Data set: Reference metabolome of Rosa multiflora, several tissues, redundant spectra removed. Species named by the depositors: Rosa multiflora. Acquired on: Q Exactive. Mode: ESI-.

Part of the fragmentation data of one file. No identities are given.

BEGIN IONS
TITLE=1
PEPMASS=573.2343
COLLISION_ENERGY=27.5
122.037 113
167.071 999
END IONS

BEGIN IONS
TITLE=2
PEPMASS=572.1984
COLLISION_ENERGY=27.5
61.988 999
END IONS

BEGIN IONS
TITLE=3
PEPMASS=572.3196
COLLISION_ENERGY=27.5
61.988 999
572.319 626
END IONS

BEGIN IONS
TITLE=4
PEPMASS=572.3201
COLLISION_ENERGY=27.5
61.988 999
487.342 59
572.320 731
END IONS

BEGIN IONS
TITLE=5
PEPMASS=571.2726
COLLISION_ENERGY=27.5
61.988 105
99.926 133
100.933 56
115.921 999
116.929 46
571.273 729
END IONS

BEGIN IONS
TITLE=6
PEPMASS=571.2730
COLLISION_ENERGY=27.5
61.988 65
99.926 144
100.934 68
115.921 999
116.929 78
571.273 734
END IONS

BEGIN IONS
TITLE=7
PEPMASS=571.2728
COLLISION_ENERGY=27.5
61.988 47
99.926 398
100.934 62
115.921 669
116.929 49
553.262 32
571.273 999
END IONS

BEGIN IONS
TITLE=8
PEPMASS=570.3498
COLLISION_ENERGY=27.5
61.988 999
END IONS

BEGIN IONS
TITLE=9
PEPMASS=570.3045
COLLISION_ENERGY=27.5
61.988 999
485.328 31
570.304 623
END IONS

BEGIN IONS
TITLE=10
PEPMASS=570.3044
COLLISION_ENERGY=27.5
61.988 999
467.317 48
485.326 81
570.304 795
END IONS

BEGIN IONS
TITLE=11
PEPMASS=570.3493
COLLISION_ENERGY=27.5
61.988 999
END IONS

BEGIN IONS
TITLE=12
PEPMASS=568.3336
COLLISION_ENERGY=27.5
59.014 70
61.988 999
END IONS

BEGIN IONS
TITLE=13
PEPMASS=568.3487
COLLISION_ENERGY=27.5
59.014 43
61.988 999
133.029 31
161.025 48
END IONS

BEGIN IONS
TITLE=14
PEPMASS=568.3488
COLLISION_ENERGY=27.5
59.014 32
61.988 999
END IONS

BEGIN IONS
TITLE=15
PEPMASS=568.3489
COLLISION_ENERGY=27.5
61.988 999
505.352 52
END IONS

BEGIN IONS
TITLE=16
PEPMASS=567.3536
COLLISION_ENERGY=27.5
59.014 999
61.988 147
160.016 49
161.024 57
175.040 75
243.030 50
255.030 69
271.024 230
300.027 285
301.034 69
END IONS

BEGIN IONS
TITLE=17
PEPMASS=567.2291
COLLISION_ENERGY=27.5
59.014 851
71.014 306
75.009 246
89.024 259
135.030 386
161.024 355
177.040 408
209.118 330
269.139 667
449.203 999
END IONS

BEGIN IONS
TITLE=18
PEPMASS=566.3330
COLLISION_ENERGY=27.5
59.014 66
61.988 999
END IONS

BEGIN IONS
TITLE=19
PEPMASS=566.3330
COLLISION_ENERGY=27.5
59.014 55
61.988 999
503.337 92
END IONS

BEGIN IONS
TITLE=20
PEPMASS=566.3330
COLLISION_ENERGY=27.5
61.988 999
END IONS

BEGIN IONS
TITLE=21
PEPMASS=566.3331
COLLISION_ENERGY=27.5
61.988 999
END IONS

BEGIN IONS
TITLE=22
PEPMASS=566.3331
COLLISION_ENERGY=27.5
61.988 999
503.338 63
END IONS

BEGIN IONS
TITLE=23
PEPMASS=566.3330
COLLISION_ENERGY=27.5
59.014 61
61.988 999
END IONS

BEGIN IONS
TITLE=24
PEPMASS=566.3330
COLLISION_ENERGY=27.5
59.014 64
61.988 999
END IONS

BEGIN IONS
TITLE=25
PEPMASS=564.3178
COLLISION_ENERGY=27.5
61.988 999
END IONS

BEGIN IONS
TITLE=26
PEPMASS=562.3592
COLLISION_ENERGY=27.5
61.988 999
78.959 234
152.996 235
212.973 82
555.240 84
END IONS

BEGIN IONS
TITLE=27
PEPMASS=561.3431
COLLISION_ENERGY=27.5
59.014 999
END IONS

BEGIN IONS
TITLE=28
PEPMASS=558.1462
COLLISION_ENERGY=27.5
61.988 166
123.009 101
125.024 400
151.003 107
166.064 151
168.006 52
169.014 501
300.999 53
313.056 131
495.151 999
END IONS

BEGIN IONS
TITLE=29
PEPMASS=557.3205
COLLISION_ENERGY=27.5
61.988 999
END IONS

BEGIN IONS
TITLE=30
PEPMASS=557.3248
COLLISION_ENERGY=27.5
61.988 886
163.018 653
229.795 713
285.024 811
314.087 762
425.218 999
441.347 898
END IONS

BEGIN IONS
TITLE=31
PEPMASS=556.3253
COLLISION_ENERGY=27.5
61.988 999
471.348 86
556.325 507
END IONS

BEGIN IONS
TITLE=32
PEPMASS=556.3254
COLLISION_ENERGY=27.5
61.988 999
471.348 142
556.325 864
END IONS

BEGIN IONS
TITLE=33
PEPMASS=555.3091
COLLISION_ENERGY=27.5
61.988 149
229.246 18
336.289 20
439.324 21
519.333 121
519.977 21
520.056 19
549.707 22
555.309 999
END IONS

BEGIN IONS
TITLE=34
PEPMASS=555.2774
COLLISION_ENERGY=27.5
61.988 93
99.926 202
100.934 53
115.921 999
555.278 732
END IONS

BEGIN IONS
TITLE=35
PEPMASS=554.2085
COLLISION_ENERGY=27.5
59.014 44
61.988 999
END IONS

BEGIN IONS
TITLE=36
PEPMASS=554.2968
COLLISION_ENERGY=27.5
59.014 59
61.988 999
END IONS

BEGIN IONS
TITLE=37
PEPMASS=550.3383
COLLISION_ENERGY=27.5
61.988 999
END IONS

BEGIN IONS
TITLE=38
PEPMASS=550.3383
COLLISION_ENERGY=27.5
61.988 999
END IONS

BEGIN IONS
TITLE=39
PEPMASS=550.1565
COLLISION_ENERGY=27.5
59.014 44
61.988 999
71.014 40
133.030 257
134.032 60
135.045 70
145.030 46
161.024 841
162.028 193
179.035 39
END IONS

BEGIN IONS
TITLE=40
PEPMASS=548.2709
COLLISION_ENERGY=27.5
59.014 321
61.988 999
END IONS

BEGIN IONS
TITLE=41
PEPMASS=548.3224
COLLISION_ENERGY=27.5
59.014 46
61.988 999
END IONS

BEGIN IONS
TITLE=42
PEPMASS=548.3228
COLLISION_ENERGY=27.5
59.014 152
61.988 999
END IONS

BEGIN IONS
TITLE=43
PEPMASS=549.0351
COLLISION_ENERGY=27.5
59.014 105
71.014 43
73.029 35
99.926 125
116.929 999
117.019 42
133.030 58
161.024 179
387.165 87
END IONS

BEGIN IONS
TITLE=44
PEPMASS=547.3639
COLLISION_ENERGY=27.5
59.014 999
END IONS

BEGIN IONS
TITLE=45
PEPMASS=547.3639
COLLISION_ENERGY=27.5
59.014 999
547.364 37
END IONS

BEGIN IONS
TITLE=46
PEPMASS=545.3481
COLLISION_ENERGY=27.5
59.014 999
END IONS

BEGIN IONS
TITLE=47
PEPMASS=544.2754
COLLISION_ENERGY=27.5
59.014 143
61.988 999
544.283 70
END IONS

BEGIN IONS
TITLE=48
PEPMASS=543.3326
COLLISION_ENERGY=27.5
59.014 999
END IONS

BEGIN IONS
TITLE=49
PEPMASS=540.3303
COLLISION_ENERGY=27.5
61.988 999
455.353 80
540.330 610
END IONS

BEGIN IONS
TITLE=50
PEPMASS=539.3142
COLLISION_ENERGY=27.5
59.014 55
61.988 218
305.691 44
323.153 56
539.314 999
END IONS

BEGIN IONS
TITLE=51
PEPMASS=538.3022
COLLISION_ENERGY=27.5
61.988 999
END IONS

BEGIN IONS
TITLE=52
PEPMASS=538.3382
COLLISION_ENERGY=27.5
59.014 71
61.988 999
END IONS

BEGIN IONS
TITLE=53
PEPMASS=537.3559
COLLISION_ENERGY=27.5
455.353 999
456.354 68
537.356 561
END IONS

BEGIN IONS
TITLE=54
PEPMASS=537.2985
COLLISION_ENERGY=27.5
59.014 881
61.988 999
63.975 62
255.234 66
301.929 57
442.160 57
501.318 81
END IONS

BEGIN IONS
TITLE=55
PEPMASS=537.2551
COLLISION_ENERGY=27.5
59.014 587
71.014 512
87.009 369
89.024 526
101.024 368
113.025 282
183.139 365
213.149 999
341.109 496
537.253 546
END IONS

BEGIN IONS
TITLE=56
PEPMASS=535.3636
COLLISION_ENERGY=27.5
59.014 999
END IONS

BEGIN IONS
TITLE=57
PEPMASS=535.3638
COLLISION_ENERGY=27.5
59.014 999
END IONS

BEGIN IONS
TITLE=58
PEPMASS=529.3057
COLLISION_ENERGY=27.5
59.014 255
191.056 26
471.347 624
472.352 60
529.306 999
END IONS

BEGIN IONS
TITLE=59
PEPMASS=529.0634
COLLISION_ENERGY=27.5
79.957 35
96.960 999
227.035 35
255.030 52
284.032 57
285.040 63
431.098 103
END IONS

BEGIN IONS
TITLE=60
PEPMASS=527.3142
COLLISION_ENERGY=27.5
59.014 165
61.988 152
201.055 33
489.324 38
527.315 999
END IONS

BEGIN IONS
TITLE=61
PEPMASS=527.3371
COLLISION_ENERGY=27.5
59.014 999
527.338 36
END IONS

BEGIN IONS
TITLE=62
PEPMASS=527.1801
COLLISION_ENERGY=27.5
79.957 64
80.965 460
94.981 107
107.014 140
125.024 286
164.987 78
169.014 296
183.030 127
225.007 168
527.176 999
END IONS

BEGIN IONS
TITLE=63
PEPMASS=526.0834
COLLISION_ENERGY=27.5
61.988 250
151.003 92
178.998 42
243.030 52
255.030 147
271.025 407
300.027 710
301.035 532
463.088 999
464.091 55
END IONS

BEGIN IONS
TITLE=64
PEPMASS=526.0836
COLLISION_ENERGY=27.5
61.988 275
65.003 42
107.014 115
121.030 99
151.004 508
178.999 206
301.035 999
302.038 61
463.088 884
464.090 53
END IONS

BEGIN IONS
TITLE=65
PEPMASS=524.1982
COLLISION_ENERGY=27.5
61.988 999
END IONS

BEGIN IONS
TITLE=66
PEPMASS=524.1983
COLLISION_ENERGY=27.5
61.988 999
END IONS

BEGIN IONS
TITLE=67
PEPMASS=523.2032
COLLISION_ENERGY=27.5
59.014 425
71.014 374
75.009 379
165.128 491
177.040 503
183.139 944
227.129 534
313.113 413
405.176 519
523.208 999
END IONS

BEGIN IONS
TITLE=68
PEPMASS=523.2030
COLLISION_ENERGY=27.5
59.014 185
71.014 178
75.009 332
165.128 275
177.040 363
183.139 550
195.051 246
227.129 337
405.176 448
523.199 999
END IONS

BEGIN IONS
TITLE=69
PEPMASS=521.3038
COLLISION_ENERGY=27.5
59.014 653
78.959 324
96.960 206
140.821 155
152.995 328
154.131 150
184.219 161
234.235 230
311.124 150
521.302 999
END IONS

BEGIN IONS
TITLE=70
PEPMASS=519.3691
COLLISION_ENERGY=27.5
59.014 999
END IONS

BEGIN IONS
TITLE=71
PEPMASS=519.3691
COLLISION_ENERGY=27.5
59.014 999
END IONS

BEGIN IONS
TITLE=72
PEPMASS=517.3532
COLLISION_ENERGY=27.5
59.014 999
END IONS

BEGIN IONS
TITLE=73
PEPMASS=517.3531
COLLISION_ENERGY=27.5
59.014 999
END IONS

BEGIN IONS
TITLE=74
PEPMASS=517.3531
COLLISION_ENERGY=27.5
59.014 999
END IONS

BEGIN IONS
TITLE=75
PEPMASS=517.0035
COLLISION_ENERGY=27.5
59.014 693
174.992 268
201.026 138
217.003 999
359.015 111
374.992 557
END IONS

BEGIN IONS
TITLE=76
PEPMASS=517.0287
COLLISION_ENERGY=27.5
96.960 70
99.926 260
115.921 134
116.929 999
123.009 135
152.011 66
207.947 126
234.934 103
481.008 160
517.029 459
END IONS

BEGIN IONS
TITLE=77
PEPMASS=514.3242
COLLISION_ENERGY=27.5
61.988 999
END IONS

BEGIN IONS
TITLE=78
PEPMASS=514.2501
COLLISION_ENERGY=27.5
61.988 999
END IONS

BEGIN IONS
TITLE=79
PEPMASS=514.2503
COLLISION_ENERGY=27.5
61.988 999
END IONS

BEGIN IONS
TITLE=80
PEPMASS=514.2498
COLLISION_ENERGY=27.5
61.988 999
END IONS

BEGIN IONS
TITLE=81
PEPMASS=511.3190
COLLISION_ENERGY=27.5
59.014 731
61.988 690
101.024 553
108.045 448
125.024 725
126.164 491
169.014 999
196.994 471
END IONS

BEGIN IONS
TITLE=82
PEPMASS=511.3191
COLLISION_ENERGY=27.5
59.014 219
247.722 155
340.307 168
511.319 999
END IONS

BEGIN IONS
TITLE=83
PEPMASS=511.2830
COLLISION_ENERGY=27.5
59.014 165
61.988 107
71.050 85
107.047 48
214.112 50
411.891 52
475.307 82
493.333 75
511.279 999
END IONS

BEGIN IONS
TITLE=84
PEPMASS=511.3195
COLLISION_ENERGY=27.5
59.014 999
60.058 261
61.988 627
106.892 265
121.846 369
165.128 335
183.139 646
END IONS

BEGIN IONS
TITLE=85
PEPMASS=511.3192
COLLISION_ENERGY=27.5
59.014 999
61.988 634
216.208 509
END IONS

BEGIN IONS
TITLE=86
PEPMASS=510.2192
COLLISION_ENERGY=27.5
61.988 999
END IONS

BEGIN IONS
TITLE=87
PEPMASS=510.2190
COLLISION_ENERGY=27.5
61.988 999
END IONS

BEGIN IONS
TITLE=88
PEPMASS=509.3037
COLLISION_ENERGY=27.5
61.988 450
62.925 340
86.035 321
96.960 401
251.129 366
509.305 999
END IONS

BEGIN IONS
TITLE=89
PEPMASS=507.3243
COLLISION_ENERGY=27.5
59.014 87
78.959 56
152.996 86
227.031 33
245.045 42
271.909 36
279.233 999
280.236 82
374.283 34
471.348 56
END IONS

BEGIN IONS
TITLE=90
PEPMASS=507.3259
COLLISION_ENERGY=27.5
59.014 135
78.959 533
108.078 106
152.996 699
227.033 126
277.218 648
278.221 698
279.224 999
471.348 242
507.332 168
END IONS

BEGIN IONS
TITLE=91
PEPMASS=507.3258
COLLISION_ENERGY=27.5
59.014 148
78.959 358
152.996 366
153.999 76
155.000 123
277.217 814
278.220 650
279.223 999
471.346 156
507.333 217
END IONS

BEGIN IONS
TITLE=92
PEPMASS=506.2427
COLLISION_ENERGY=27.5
61.988 999
241.895 749
331.170 795
477.924 720
END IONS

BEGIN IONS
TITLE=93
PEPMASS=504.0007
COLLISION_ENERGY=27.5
59.014 234
61.988 999
174.992 41
204.000 69
217.003 227
218.006 73
219.977 515
360.016 68
361.013 62
361.987 214
END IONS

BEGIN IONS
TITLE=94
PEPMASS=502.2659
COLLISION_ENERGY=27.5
61.988 999
END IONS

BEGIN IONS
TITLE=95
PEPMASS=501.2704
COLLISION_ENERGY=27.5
59.014 999
61.988 32
71.014 36
116.929 63
439.322 46
END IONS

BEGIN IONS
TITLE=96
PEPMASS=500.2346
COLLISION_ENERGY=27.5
61.988 999
END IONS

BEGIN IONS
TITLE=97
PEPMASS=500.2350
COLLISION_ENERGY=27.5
59.014 169
61.988 999
END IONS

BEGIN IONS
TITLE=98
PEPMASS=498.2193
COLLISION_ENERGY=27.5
61.988 999
69.260 33
END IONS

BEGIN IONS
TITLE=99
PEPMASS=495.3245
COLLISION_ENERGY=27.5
59.014 910
132.923 882
260.818 918
277.039 999
END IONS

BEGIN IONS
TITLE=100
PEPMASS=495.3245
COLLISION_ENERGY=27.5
54.938 332
59.014 604
61.988 999
131.065 329
211.133 446
222.908 356
234.930 341
301.160 338
END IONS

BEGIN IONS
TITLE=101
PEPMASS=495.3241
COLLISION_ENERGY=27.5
59.014 400
61.988 999
71.105 496
96.960 346
209.118 408
239.863 260
348.145 292
END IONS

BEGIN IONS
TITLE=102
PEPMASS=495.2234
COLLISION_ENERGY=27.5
61.988 35
93.035 529
137.024 999
END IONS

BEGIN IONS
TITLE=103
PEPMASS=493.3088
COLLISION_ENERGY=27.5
59.014 268
61.988 999
96.960 279
111.921 228
142.144 244
181.869 308
279.234 387
359.251 245
415.002 258
END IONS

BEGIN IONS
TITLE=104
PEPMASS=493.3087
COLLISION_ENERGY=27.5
59.014 999
61.988 973
125.024 403
END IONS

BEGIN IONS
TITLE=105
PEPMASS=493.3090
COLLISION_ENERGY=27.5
59.014 203
61.988 999
94.871 158
96.960 273
152.996 249
168.889 175
169.899 174
191.833 219
306.081 156
447.257 178
END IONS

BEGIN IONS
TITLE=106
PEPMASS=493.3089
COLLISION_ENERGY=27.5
51.977 304
59.014 416
61.988 999
96.960 314
152.996 357
203.147 308
END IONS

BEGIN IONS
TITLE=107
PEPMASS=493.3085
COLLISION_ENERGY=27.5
59.014 461
61.988 999
78.959 380
96.960 403
152.996 523
169.014 300
194.888 341
425.307 349
END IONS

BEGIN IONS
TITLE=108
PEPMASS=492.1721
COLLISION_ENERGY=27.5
59.014 109
61.988 999
125.025 49
133.030 39
135.045 43
161.024 110
169.014 79
END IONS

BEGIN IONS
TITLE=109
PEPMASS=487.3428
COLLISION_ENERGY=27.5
69.990 82
69.994 78
71.050 150
423.327 97
425.345 266
441.335 98
443.354 407
457.332 111
475.344 276
487.348 999
END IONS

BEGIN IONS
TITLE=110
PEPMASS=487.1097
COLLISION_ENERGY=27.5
119.050 113
123.009 82
124.017 184
125.024 599
145.030 88
149.996 241
163.040 102
168.006 582
169.014 171
487.107 999
END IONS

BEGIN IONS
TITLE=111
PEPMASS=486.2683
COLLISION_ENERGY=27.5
88.040 524
337.217 999
338.221 92
486.269 123
END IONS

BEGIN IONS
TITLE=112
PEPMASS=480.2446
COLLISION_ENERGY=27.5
61.988 999
END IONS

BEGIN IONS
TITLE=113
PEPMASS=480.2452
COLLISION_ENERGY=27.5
61.988 999
END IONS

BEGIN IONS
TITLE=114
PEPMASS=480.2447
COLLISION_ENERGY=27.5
61.988 999
END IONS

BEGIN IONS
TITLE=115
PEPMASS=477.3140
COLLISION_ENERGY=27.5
59.014 583
96.960 900
207.012 629
236.815 571
301.035 999
326.016 658
356.729 563
END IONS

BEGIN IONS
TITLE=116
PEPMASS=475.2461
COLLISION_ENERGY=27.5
59.014 999
71.014 236
90.858 283
457.332 415
END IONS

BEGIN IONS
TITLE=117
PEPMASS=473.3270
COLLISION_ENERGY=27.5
71.050 834
121.066 189
123.082 625
135.082 249
423.328 234
437.308 167
439.322 834
441.337 585
455.317 848
473.325 999
END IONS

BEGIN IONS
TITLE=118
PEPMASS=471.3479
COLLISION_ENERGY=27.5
59.014 10
427.318 5
471.348 999
END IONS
